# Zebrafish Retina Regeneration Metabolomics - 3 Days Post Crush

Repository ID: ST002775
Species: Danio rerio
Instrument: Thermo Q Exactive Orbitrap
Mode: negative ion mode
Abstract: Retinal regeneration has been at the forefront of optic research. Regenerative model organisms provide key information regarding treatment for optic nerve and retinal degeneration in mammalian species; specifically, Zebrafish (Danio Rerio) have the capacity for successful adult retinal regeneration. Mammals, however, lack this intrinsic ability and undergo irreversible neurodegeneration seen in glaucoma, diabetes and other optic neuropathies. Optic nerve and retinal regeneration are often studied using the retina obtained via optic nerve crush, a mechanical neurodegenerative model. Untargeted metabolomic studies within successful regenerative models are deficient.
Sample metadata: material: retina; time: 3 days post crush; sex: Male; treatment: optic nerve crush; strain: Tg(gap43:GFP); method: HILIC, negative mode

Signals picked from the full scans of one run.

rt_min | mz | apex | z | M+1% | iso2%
4.88 | 222.135 | 6.4e6 | 1 | 9 | 1
4.88 | 119.034 | 5.4e6 | - | - | -
4.91 | 141.016 | 4.7e6 | 1 | 5 | -
4.93 | 116.928 | 1.2e7 | - | - | -
4.93 | 182.049 | 2.9e6 | 1 | 6 | 4
4.93 | 172.957 | 2.7e6 | - | - | -
4.95 | 119.034 | 5.7e6 | - | - | -
4.95 | 136.107 | 4.4e6 | - | - | -
4.97 | 89.023 | 7.6e6 | - | - | -
4.98 | 299.229 | 3.6e6 | - | - | -
4.98 | 208.119 | 3.0e6 | 1 | 8 | -
4.98 | 116.928 | 2.9e6 | - | - | -
5.02 | 136.107 | 1.2e8 | 1 | 0 | -
5.02 | 135.103 | 4.7e6 | 1 | 14 | 8
5.02 | 310.115 | 2.4e6 | 1 | 12 | -
5.04 | 89.023 | 5.9e8 | 1 | 0 | 1
5.04 | 218.103 | 3.8e7 | 1 | 10 | 1
5.04 | 282.156 | 6.6e6 | 1 | 11 | -
5.05 | 89.023 | 6.7e8 | 1 | 0 | 1
5.05 | 90.027 | 2.2e7 | 1 | 1 | 1
5.05 | 187.042 | 9.3e6 | - | - | -
5.05 | 186.045 | 2.8e6 | 1 | 11 | -
5.07 | 179.056 | 4.6e6 | - | - | -
5.07 | 221.012 | 3.3e6 | 1 | 6 | 3
5.07 | 243.968 | 2.7e6 | - | - | -
5.09 | 116.928 | 7.3e6 | - | - | -
5.09 | 252.074 | 3.0e6 | 1 | 12 | 14
5.09 | 78.985 | 2.9e6 | - | - | -
5.09 | 130.050 | 2.5e6 | - | - | -
5.11 | 89.023 | 6.9e8 | 1 | 3 | 1
5.14 | 263.098 | 8.5e6 | 1 | 11 | 4
5.14 | 281.108 | 5.3e6 | 1 | 12 | 4
5.14 | 400.213 | 2.8e6 | - | - | -
5.19 | 136.107 | 3.6e7 | - | - | -
5.19 | 178.037 | 2.5e6 | 1 | 7 | -
5.23 | 89.023 | 3.4e8 | 1 | 4 | -
5.24 | 116.928 | 1.5e7 | - | - | -
5.28 | 89.023 | 2.4e8 | - | - | -
5.28 | 116.928 | 1.6e7 | - | - | -
5.30 | 158.938 | 4.6e6 | - | - | -
5.30 | 226.996 | 2.8e6 | 1 | 7 | 32
5.30 | 191.019 | 2.6e6 | 1 | 7 | -
5.31 | 116.928 | 1.8e7 | - | - | -
5.31 | 194.906 | 4.5e6 | - | - | -
5.33 | 141.016 | 7.4e6 | 1 | 5 | -
5.33 | 262.990 | 2.4e6 | 1 | 5 | 8
5.35 | 89.023 | 1.9e8 | 1 | 2 | -
5.35 | 201.038 | 7.2e6 | - | - | -
5.35 | 180.066 | 2.8e6 | - | - | -
5.37 | 158.988 | 3.8e6 | - | - | -
5.40 | 89.023 | 7.1e7 | 1 | 6 | -
5.40 | 142.974 | 3.6e7 | 1 | 4 | 8
5.40 | 187.001 | 2.4e7 | 1 | 6 | 8
5.42 | 156.990 | 7.2e8 | 1 | 0 | 7
5.42 | 352.946 | 4.0e7 | 1 | 9 | 22
5.42 | 254.968 | 3.4e7 | 1 | 7 | 14
5.42 | 157.994 | 2.8e7 | 1 | 2 | 7
5.42 | 450.923 | 1.6e7 | 1 | 11 | 28
5.42 | 548.900 | 5.8e6 | 1 | 15 | 33
5.42 | 338.930 | 3.5e6 | 1 | 5 | 22
5.42 | 240.952 | 2.5e6 | 1 | 6 | 12
5.42 | 646.878 | 2.4e6 | 1 | 25 | 51
5.44 | 142.974 | 3.8e7 | 1 | 3 | 8
5.44 | 141.016 | 1.5e7 | 1 | 10 | -
5.45 | 119.034 | 5.6e6 | - | - | -
5.45 | 238.994 | 2.6e6 | - | - | -
5.47 | 185.076 | 8.3e6 | - | - | -
5.47 | 171.027 | 2.6e6 | - | - | -
5.49 | 89.023 | 7.3e7 | - | - | -
5.49 | 275.109 | 2.6e7 | 1 | 3 | 2
5.49 | 286.979 | 5.4e6 | 1 | 4 | 7
5.49 | 221.984 | 4.9e6 | - | - | -
5.49 | 269.088 | 4.9e6 | 1 | 9 | 2
5.49 | 116.071 | 3.0e6 | - | - | -
5.51 | 124.006 | 9.1e8 | 1 | 0 | 1
5.51 | 158.938 | 4.3e6 | - | - | -
5.51 | 125.004 | 2.9e6 | - | - | -
5.52 | 249.022 | 1.1e8 | 1 | 4 | 8
5.52 | 125.010 | 1.8e7 | - | - | -
5.52 | 310.092 | 1.7e7 | 1 | 2 | 4
5.52 | 499.053 | 6.7e6 | 1 | 8 | 18
5.52 | 125.006 | 6.7e6 | - | - | -
5.52 | 285.002 | 4.0e6 | 1 | 12 | -
5.52 | 116.928 | 3.1e6 | - | - | -
5.52 | 304.071 | 2.9e6 | 1 | 10 | 6
5.52 | 191.019 | 2.6e6 | 1 | 5 | -
5.54 | 124.006 | 7.2e8 | 1 | 0 | 4
5.54 | 89.023 | 4.5e7 | - | - | -
5.56 | 131.034 | 4.2e7 | - | - | -
5.56 | 128.034 | 3.8e7 | 1 | 4 | 1
5.56 | 314.120 | 8.6e6 | - | - | -
5.56 | 154.017 | 5.7e6 | - | - | -
5.56 | 119.034 | 5.3e6 | - | - | -
5.58 | 185.076 | 1.5e7 | - | - | -
5.58 | 206.010 | 9.1e6 | - | - | -
5.58 | 271.005 | 6.1e6 | - | - | -
5.58 | 116.071 | 5.0e6 | 1 | 5 | -
5.58 | 92.033 | 2.8e6 | - | - | -
5.58 | 245.098 | 2.7e6 | - | - | -
5.58 | 179.056 | 2.7e6 | 1 | 8 | -
5.65 | 141.016 | 1.5e9 | 1 | 4 | 1
5.65 | 223.020 | 2.2e8 | 1 | 6 | 1
5.65 | 305.024 | 2.1e8 | 1 | 8 | 1
5.65 | 387.027 | 1.3e8 | 1 | 10 | 2
5.65 | 469.030 | 6.7e7 | 1 | 12 | 3
5.65 | 127.000 | 6.0e7 | 1 | 3 | 1
5.65 | 551.034 | 4.1e7 | 1 | 16 | 3
5.65 | 633.037 | 2.2e7 | 1 | 18 | 4
5.65 | 291.008 | 1.4e7 | 1 | 7 | 1
5.65 | 715.040 | 1.3e7 | 1 | 21 | 4
5.65 | 209.004 | 1.0e7 | 1 | 6 | -
5.65 | 373.011 | 8.3e6 | 1 | 10 | -
5.65 | 797.044 | 5.4e6 | 1 | 22 | 6
5.65 | 455.015 | 5.1e6 | 1 | 13 | -
5.65 | 879.047 | 3.6e6 | 1 | 25 | 6
5.65 | 537.018 | 3.1e6 | 1 | 12 | -
5.68 | 141.013 | 6.1e6 | 1 | 5 | -
5.73 | 171.027 | 1.1e7 | 1 | 5 | 1
5.73 | 226.083 | 1.0e7 | 1 | 10 | 3
5.75 | 136.107 | 2.9e6 | - | - | -
5.75 | 114.055 | 2.6e6 | 1 | 6 | -
5.77 | 158.938 | 3.3e6 | - | - | -
5.77 | 156.990 | 3.1e6 | 1 | 5 | 8
5.77 | 155.001 | 3.1e6 | - | - | -
5.79 | 124.006 | 1.1e7 | 1 | 2 | 4
5.79 | 201.038 | 4.4e6 | 1 | 7 | -
5.79 | 174.002 | 3.0e6 | 1 | 3 | -
5.80 | 119.034 | 5.1e6 | - | - | -
5.80 | 117.018 | 5.0e6 | - | - | -
5.82 | 118.022 | 2.7e6 | - | - | -
5.84 | 116.928 | 7.2e6 | - | - | -
5.84 | 73.028 | 2.5e6 | - | - | -
5.87 | 155.001 | 3.4e6 | - | - | -
5.93 | 89.023 | 1.7e7 | - | - | -
5.94 | 209.043 | 3.2e6 | 1 | 6 | -
5.98 | 116.928 | 1.1e7 | - | - | -
6.01 | 119.034 | 5.0e6 | - | - | -
6.03 | 141.016 | 3.3e7 | - | - | -
6.03 | 129.018 | 3.6e6 | - | - | -
6.03 | 158.938 | 3.5e6 | 1 | 2 | 3
6.03 | 194.906 | 3.2e6 | - | - | -
6.03 | 262.990 | 2.8e6 | 1 | 3 | 8
6.03 | 172.957 | 2.4e6 | - | - | -
6.05 | 89.023 | 1.8e7 | - | - | -
6.06 | 119.034 | 5.8e6 | - | - | -
6.06 | 131.034 | 4.3e6 | 1 | 6 | -
6.06 | 88.039 | 3.8e6 | - | - | -
6.10 | 196.072 | 4.7e8 | 1 | 9 | 1
6.10 | 88.039 | 5.3e7 | 1 | 3 | -
6.10 | 393.154 | 2.7e7 | 1 | 18 | -
6.10 | 154.062 | 5.0e6 | 1 | 6 | -
6.10 | 197.070 | 4.8e6 | 1 | 8 | -
6.10 | 245.043 | 4.0e6 | - | - | -
6.10 | 110.071 | 3.5e6 | 1 | 6 | -
6.10 | 295.999 | 3.3e6 | 1 | 6 | -
6.10 | 152.082 | 2.9e6 | 1 | 8 | -
6.12 | 130.061 | 1.1e8 | 1 | 4 | -
6.12 | 261.132 | 7.9e6 | 1 | 7 | -
6.13 | 88.039 | 3.7e7 | 1 | 5 | 1
6.13 | 283.114 | 3.2e6 | 1 | 10 | -
6.15 | 88.039 | 2.3e7 | 1 | 7 | 1
6.19 | 181.028 | 3.7e6 | 1 | 4 | 4
6.24 | 211.092 | 1.5e7 | 1 | 4 | 1
6.24 | 89.023 | 1.5e7 | - | - | -
6.24 | 421.185 | 1.2e7 | 1 | 20 | 2
6.24 | 384.055 | 5.7e6 | 1 | 6 | 7
6.24 | 310.014 | 4.7e6 | 1 | 8 | 3
6.24 | 443.167 | 2.6e6 | 1 | 18 | -
6.31 | 552.206 | 5.2e6 | 1 | 22 | 4
6.31 | 158.938 | 2.8e6 | - | - | -
6.36 | 141.016 | 1.9e7 | - | - | -
6.40 | 118.050 | 3.6e6 | - | - | -
6.41 | 341.110 | 8.3e6 | 1 | 14 | 2
6.41 | 377.086 | 6.6e6 | 1 | 13 | 32
6.41 | 191.019 | 6.4e6 | 1 | 6 | -
6.41 | 404.105 | 5.5e6 | 1 | 13 | 3
6.41 | 161.045 | 4.4e6 | 1 | 7 | -
6.41 | 401.131 | 3.6e6 | 1 | 15 | 3
6.43 | 460.168 | 6.2e6 | 1 | 17 | 4
6.43 | 74.024 | 3.5e6 | 1 | 2 | -
6.45 | 141.016 | 1.4e7 | - | - | -
6.47 | 172.957 | 5.7e6 | - | - | -
6.47 | 102.055 | 4.7e6 | - | - | -
6.47 | 292.017 | 3.2e6 | 1 | 5 | 6
6.48 | 145.061 | 6.2e6 | - | - | -
6.48 | 155.001 | 5.2e6 | - | - | -
6.48 | 203.056 | 3.0e6 | 1 | 9 | -
6.50 | 179.056 | 3.4e7 | 1 | 6 | 1
6.50 | 116.928 | 1.4e7 | - | - | -
6.50 | 298.115 | 1.3e7 | 1 | 10 | -
6.50 | 215.033 | 1.2e7 | 1 | 7 | 31
6.50 | 147.029 | 9.7e6 | 1 | 5 | 1
6.50 | 119.034 | 6.7e6 | - | - | -
6.50 | 129.018 | 4.6e6 | - | - | -
6.50 | 269.088 | 3.1e6 | - | - | -
6.50 | 254.089 | 2.8e6 | - | - | -
6.52 | 239.077 | 4.3e7 | 1 | 9 | 1
6.52 | 102.055 | 3.3e7 | 1 | 5 | -
6.52 | 118.050 | 3.2e7 | 1 | 7 | 1
6.52 | 325.126 | 1.2e7 | 1 | 11 | -
6.52 | 319.028 | 5.8e6 | - | - | -
6.52 | 194.906 | 5.0e6 | - | - | -
6.52 | 189.088 | 3.2e6 | 1 | 6 | -
6.52 | 133.013 | 3.2e6 | - | - | -
6.54 | 145.061 | 1.1e8 | - | - | -
6.54 | 115.003 | 6.1e7 | 1 | 4 | -
6.54 | 313.114 | 3.3e6 | 1 | 10 | -
6.55 | 188.056 | 4.2e6 | 1 | 9 | -
6.57 | 130.050 | 1.9e7 | 1 | 4 | -
6.57 | 114.019 | 6.4e6 | 1 | 4 | -
6.57 | 371.072 | 3.5e6 | - | - | -
6.59 | 174.040 | 6.4e8 | 1 | 6 | 1
6.59 | 273.967 | 5.4e6 | 1 | 6 | -
6.59 | 156.030 | 3.9e6 | 1 | 6 | -
6.61 | 107.044 | 1.1e7 | 1 | 1 | 2
6.62 | 313.114 | 2.9e6 | - | - | -
6.64 | 319.028 | 6.1e6 | 1 | 5 | 7
6.64 | 146.064 | 5.9e6 | - | - | -
6.64 | 127.050 | 2.8e6 | 1 | 6 | -
6.66 | 145.061 | 1.1e8 | 1 | 0 | -
6.66 | 107.044 | 2.6e7 | 1 | 0 | 1
6.66 | 110.984 | 1.9e7 | - | - | -
6.66 | 116.928 | 1.7e7 | - | - | -
6.66 | 104.034 | 6.1e6 | - | - | -
6.66 | 129.018 | 4.6e6 | - | - | -
6.66 | 382.101 | 3.7e6 | 1 | 17 | -
6.68 | 107.044 | 2.4e7 | 1 | 0 | 1
6.68 | 89.023 | 6.7e6 | - | - | -
6.69 | 214.048 | 4.4e7 | 1 | 5 | 1
6.71 | 107.044 | 2.5e7 | - | - | -
6.71 | 261.073 | 6.9e6 | 1 | 10 | -
6.71 | 78.958 | 3.4e6 | - | - | -
6.71 | 231.062 | 3.3e6 | - | - | -
6.73 | 257.055 | 9.1e6 | 1 | 7 | 2
6.73 | 138.970 | 4.3e6 | - | - | -
6.73 | 259.130 | 2.9e6 | 1 | 12 | -
6.75 | 110.984 | 4.3e7 | 1 | 1 | 1
6.75 | 222.978 | 6.4e6 | 1 | 2 | 2
6.76 | 210.910 | 1.2e7 | 1 | 1 | -
6.76 | 78.958 | 3.6e6 | - | - | -
6.78 | 188.962 | 7.5e6 | 1 | 1 | 4
6.78 | 245.115 | 3.3e6 | 1 | 11 | -
6.80 | 266.941 | 3.3e6 | - | - | -
6.82 | 302.100 | 3.7e6 | 1 | 13 | -
6.85 | 116.928 | 1.9e7 | - | - | -
6.85 | 253.050 | 3.9e6 | 1 | 7 | 5
6.85 | 135.029 | 3.5e6 | 1 | 5 | -
6.87 | 147.029 | 1.3e7 | - | - | -
6.87 | 194.906 | 8.6e6 | - | - | -
6.87 | 191.019 | 8.4e6 | 1 | 7 | -
6.87 | 155.001 | 5.2e6 | - | - | -
6.87 | 193.035 | 3.5e6 | 1 | 8 | -
6.87 | 205.083 | 2.8e6 | 1 | 8 | -
6.88 | 308.099 | 9.6e6 | 1 | 12 | 2
6.90 | 241.012 | 1.4e7 | 1 | 7 | -
6.95 | 346.057 | 2.1e7 | 1 | 11 | 1
6.97 | 116.928 | 2.1e7 | - | - | -
6.97 | 141.016 | 1.2e7 | - | - | -
6.97 | 175.072 | 2.4e6 | 1 | 6 | -
6.99 | 155.001 | 5.5e6 | - | - | -
6.99 | 131.045 | 3.9e6 | 1 | 4 | 1
6.99 | 117.928 | 2.4e6 | 1 | 9 | -
7.01 | 116.928 | 2.0e7 | - | - | -
7.02 | 273.039 | 5.1e7 | 1 | 7 | 2
7.06 | 302.052 | 1.4e7 | 1 | 11 | 2
7.06 | 128.034 | 1.1e7 | 1 | 6 | -
7.06 | 323.029 | 5.0e6 | 1 | 10 | 3
7.06 | 258.039 | 2.4e6 | 1 | 6 | -
7.08 | 171.006 | 5.1e7 | 1 | 3 | 1
7.08 | 102.055 | 7.6e6 | 1 | 4 | -
7.08 | 318.060 | 7.1e6 | 1 | 9 | -
7.08 | 245.971 | 5.8e6 | 1 | 5 | 3
7.08 | 183.970 | 2.6e6 | 1 | 5 | -
7.08 | 248.984 | 2.4e6 | - | - | -
7.09 | 347.041 | 5.8e6 | 1 | 12 | 1
7.11 | 146.045 | 3.2e8 | 1 | 5 | 1
7.11 | 128.034 | 1.2e7 | 1 | 6 | -
7.11 | 316.117 | 5.4e6 | 1 | 11 | -
7.15 | 203.056 | 1.7e7 | 1 | 9 | -
7.15 | 116.928 | 1.4e7 | - | - | -
7.18 | 119.034 | 5.3e6 | - | - | -
7.18 | 231.099 | 4.0e6 | 1 | 10 | 3
7.20 | 116.928 | 1.7e7 | - | - | -
7.20 | 147.029 | 1.1e7 | - | - | -
7.20 | 650.217 | 8.6e6 | 1 | 26 | -
7.20 | 155.001 | 4.9e6 | - | - | -
7.22 | 563.184 | 8.9e6 | 1 | 22 | 5
7.22 | 503.163 | 5.8e6 | 1 | 18 | 4
7.22 | 96.968 | 2.6e6 | - | - | -
7.23 | 601.140 | 4.4e6 | 1 | 19 | -
7.25 | 229.012 | 5.0e6 | 1 | 5 | 2
7.25 | 270.932 | 3.5e6 | 1 | 11 | 3
7.27 | 116.928 | 1.7e7 | - | - | -
7.27 | 268.984 | 8.5e6 | 1 | 3 | 2
7.30 | 176.935 | 1.2e7 | - | - | -
7.30 | 197.895 | 3.3e6 | 1 | 13 | -
7.32 | 194.946 | 4.9e7 | 1 | 0 | 2
7.32 | 196.895 | 3.0e7 | 1 | 0 | 1
7.32 | 292.924 | 9.7e6 | - | - | -
7.34 | 96.968 | 2.8e7 | - | - | -
7.34 | 178.884 | 2.4e6 | - | - | -
7.36 | 303.084 | 3.2e6 | 1 | 12 | -
7.36 | 401.061 | 2.8e6 | 1 | 13 | -
7.37 | 606.076 | 2.1e7 | 1 | 19 | 4
7.39 | 362.052 | 6.4e6 | 1 | 12 | -
7.41 | 333.060 | 3.2e6 | 1 | 11 | -
7.44 | 194.946 | 4.6e7 | - | - | -
7.44 | 254.914 | 4.2e6 | - | - | -
7.46 | 216.854 | 3.5e6 | - | - | -
7.48 | 174.946 | 6.5e6 | - | - | -
7.53 | 96.968 | 1.9e7 | - | - | -
7.53 | 194.937 | 9.8e6 | - | - | -
7.57 | 194.927 | 1.2e8 | 1 | 0 | 8
7.57 | 96.959 | 4.9e7 | 1 | 0 | 8
7.57 | 196.885 | 3.7e6 | - | - | -
7.57 | 174.937 | 2.5e6 | - | - | -
7.58 | 288.988 | 2.7e6 | 1 | 6 | 6
7.60 | 356.991 | 6.3e6 | 1 | 7 | 4
7.62 | 116.928 | 9.6e6 | - | - | -
7.65 | 259.023 | 2.0e7 | 1 | 6 | 2
7.65 | 194.946 | 1.6e7 | 1 | 0 | 1
7.65 | 357.000 | 7.6e6 | 1 | 8 | 3
7.65 | 176.936 | 4.5e6 | - | - | -
7.65 | 289.034 | 3.6e6 | 1 | 8 | 2
7.67 | 147.029 | 8.9e6 | - | - | -
7.69 | 141.016 | 1.0e7 | - | - | -
7.69 | 254.914 | 2.9e6 | - | - | -
7.71 | 96.968 | 1.3e7 | - | - | -
7.71 | 274.873 | 2.8e6 | - | - | -
7.74 | 174.946 | 6.9e6 | - | - | -
7.76 | 132.029 | 8.2e6 | - | - | -
7.76 | 155.001 | 4.4e6 | - | - | -
7.77 | 135.029 | 4.3e6 | - | - | -
7.81 | 116.928 | 1.6e7 | - | - | -
7.81 | 147.029 | 1.1e7 | - | - | -
7.83 | 133.013 | 7.0e6 | - | - | -
7.84 | 135.029 | 4.8e6 | - | - | -
7.86 | 141.016 | 1.0e7 | - | - | -
7.88 | 132.029 | 1.0e7 | - | - | -
7.90 | 191.019 | 6.5e6 | 1 | 7 | -
7.90 | 216.854 | 4.8e6 | - | - | -
7.98 | 155.001 | 4.7e6 | - | - | -
7.98 | 129.018 | 3.2e6 | - | - | -
8.00 | 116.928 | 2.1e7 | - | - | -
8.00 | 147.029 | 1.3e7 | - | - | -
8.02 | 132.029 | 1.4e7 | - | - | -
8.07 | 227.044 | 3.2e6 | 1 | 5 | -
8.09 | 119.034 | 4.7e6 | - | - | -
8.11 | 116.928 | 2.2e7 | - | - | -
8.12 | 133.013 | 8.9e6 | 1 | 5 | -
8.14 | 320.063 | 2.3e7 | 1 | 12 | 2
8.14 | 132.029 | 1.4e7 | - | - | -
8.14 | 155.001 | 4.8e6 | - | - | -
8.16 | 302.052 | 5.2e6 | 1 | 12 | -
8.16 | 96.969 | 4.5e6 | - | - | -
8.19 | 116.928 | 2.3e7 | 1 | 0 | -
8.19 | 117.928 | 2.6e6 | - | - | -
8.25 | 141.016 | 1.1e7 | - | - | -
8.25 | 119.034 | 4.7e6 | - | - | -
8.28 | 132.029 | 1.1e7 | - | - | -
8.30 | 241.060 | 3.4e6 | 1 | 7 | -
8.32 | 133.013 | 9.8e6 | 1 | 4 | -
8.32 | 179.124 | 9.6e6 | - | - | -
8.32 | 203.056 | 7.2e6 | 1 | 9 | 2
8.32 | 135.029 | 3.5e6 | - | - | -
8.40 | 259.023 | 8.9e6 | 1 | 7 | 2
8.46 | 141.016 | 1.2e7 | - | - | -
8.46 | 221.060 | 2.9e6 | 1 | 8 | 6
8.47 | 116.928 | 1.9e7 | - | - | -
8.47 | 133.013 | 1.0e7 | 1 | 4 | -
8.53 | 116.928 | 1.9e7 | - | - | -
8.53 | 145.098 | 6.4e6 | 1 | 7 | -
8.53 | 239.115 | 5.4e6 | 1 | 11 | -
8.54 | 194.906 | 8.9e6 | - | - | -
8.58 | 141.016 | 1.2e7 | - | - | -
8.58 | 119.034 | 4.8e6 | - | - | -
8.65 | 141.016 | 1.2e7 | - | - | -
8.65 | 133.013 | 9.4e6 | - | - | -
8.65 | 155.001 | 4.5e6 | - | - | -
8.70 | 116.928 | 1.9e7 | 1 | 0 | -
8.70 | 141.016 | 1.3e7 | - | - | -
8.70 | 234.976 | 2.9e6 | 1 | 6 | 40
8.72 | 172.957 | 3.1e6 | - | - | -
8.73 | 154.062 | 5.3e6 | - | - | -
8.79 | 154.062 | 7.7e6 | - | - | -
8.82 | 320.063 | 1.6e7 | 1 | 12 | 2
8.82 | 116.928 | 1.6e7 | - | - | -
8.82 | 305.069 | 8.0e6 | 2 | 22 | -
8.82 | 611.146 | 6.2e6 | 1 | 22 | 8
8.82 | 302.052 | 3.9e6 | 1 | 11 | 1
8.84 | 133.013 | 1.2e7 | 1 | 4 | 1
8.86 | 154.062 | 1.8e7 | - | - | -
8.94 | 116.928 | 1.8e7 | 1 | 0 | -
8.96 | 154.062 | 3.0e7 | - | - | -
8.98 | 141.016 | 1.3e7 | - | - | -
8.98 | 133.013 | 1.2e7 | - | - | -
9.00 | 119.034 | 4.3e6 | - | - | -
9.03 | 116.928 | 1.8e7 | - | - | -
9.05 | 141.016 | 1.4e7 | - | - | -
9.07 | 154.062 | 3.5e7 | 1 | 6 | -
